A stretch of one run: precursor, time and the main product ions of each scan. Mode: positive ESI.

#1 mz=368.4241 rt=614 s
mzs <- c(105.069, 109.105, 182.095, 184.072, 197.128, 252.142, 294.181, 324.327, 366.315, 368.425)
intensities <- c(14, 14, 15, 36, 17, 14, 17, 14, 19, 100)

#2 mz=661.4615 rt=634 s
mzs <- c(56.951, 186.185, 376.238, 384.141, 433.330, 489.354, 490.353, 519.440, 523.466, 661.462)
intensities <- c(15, 17, 25, 16, 15, 34, 15, 18, 17, 100)

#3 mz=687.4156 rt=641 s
mzs <- c(313.277, 433.268, 439.201, 549.488, 550.489, 613.361, 619.540, 685.460, 685.533, 687.414)
intensities <- c(15, 12, 12, 100, 34, 12, 11, 12, 18, 69)

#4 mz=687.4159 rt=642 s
mzs <- c(93.077, 239.237, 415.072, 549.486, 550.487, 616.498, 617.577, 685.438, 685.612, 687.416)
intensities <- c(10, 13, 10, 100, 32, 13, 11, 12, 15, 35)

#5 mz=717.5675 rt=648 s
mzs <- c(184.072, 252.266, 264.267, 265.261, 506.498, 507.493, 575.501, 576.505, 577.520, 669.405)
intensities <- c(100, 22, 55, 30, 22, 25, 94, 42, 40, 24)

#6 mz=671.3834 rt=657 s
mzs <- c(80.947, 81.071, 120.968, 139.074, 222.110, 312.293, 615.499, 646.920, 668.394, 671.382)
intensities <- c(13, 14, 16, 13, 13, 14, 16, 17, 15, 100)

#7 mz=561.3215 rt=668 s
mzs <- c(264.266, 281.291, 282.276, 282.309, 284.299, 515.307, 558.451, 559.385, 559.516, 561.318)
intensities <- c(30, 11, 25, 9, 11, 10, 9, 30, 100, 40)

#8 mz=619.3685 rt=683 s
mzs <- c(246.930, 262.251, 264.270, 265.269, 296.200, 540.011, 558.022, 573.383, 616.574, 619.367)
intensities <- c(27, 50, 26, 30, 24, 59, 32, 25, 27, 100)

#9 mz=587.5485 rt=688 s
mzs <- c(127.962, 139.053, 167.013, 203.132, 362.970, 446.324, 522.743, 545.371, 584.626, 587.543)
intensities <- c(13, 10, 9, 11, 11, 12, 10, 10, 12, 100)

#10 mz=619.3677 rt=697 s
mzs <- c(250.255, 340.369, 365.403, 393.969, 477.991, 540.010, 558.018, 616.438, 617.594, 619.374)
intensities <- c(28, 29, 34, 38, 31, 100, 28, 27, 32, 77)

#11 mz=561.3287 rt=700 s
mzs <- c(103.084, 258.114, 282.275, 310.306, 392.356, 515.319, 558.534, 559.382, 559.517, 561.326)
intensities <- c(18, 14, 17, 21, 14, 19, 18, 100, 26, 69)

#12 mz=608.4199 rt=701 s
mzs <- c(101.101, 153.947, 166.093, 264.267, 264.322, 308.291, 310.315, 538.010, 605.378, 608.420)
intensities <- c(15, 12, 14, 18, 13, 12, 12, 12, 13, 100)

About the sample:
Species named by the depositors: Homo sapiens
Acquired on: maXis
Preparation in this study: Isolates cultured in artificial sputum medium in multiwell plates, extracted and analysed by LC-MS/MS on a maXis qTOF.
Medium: artificial sputum medium
Material: culture
Title: CF Strains ASM Media
Tags: Cystic Fibrosis, isolates, pathogen
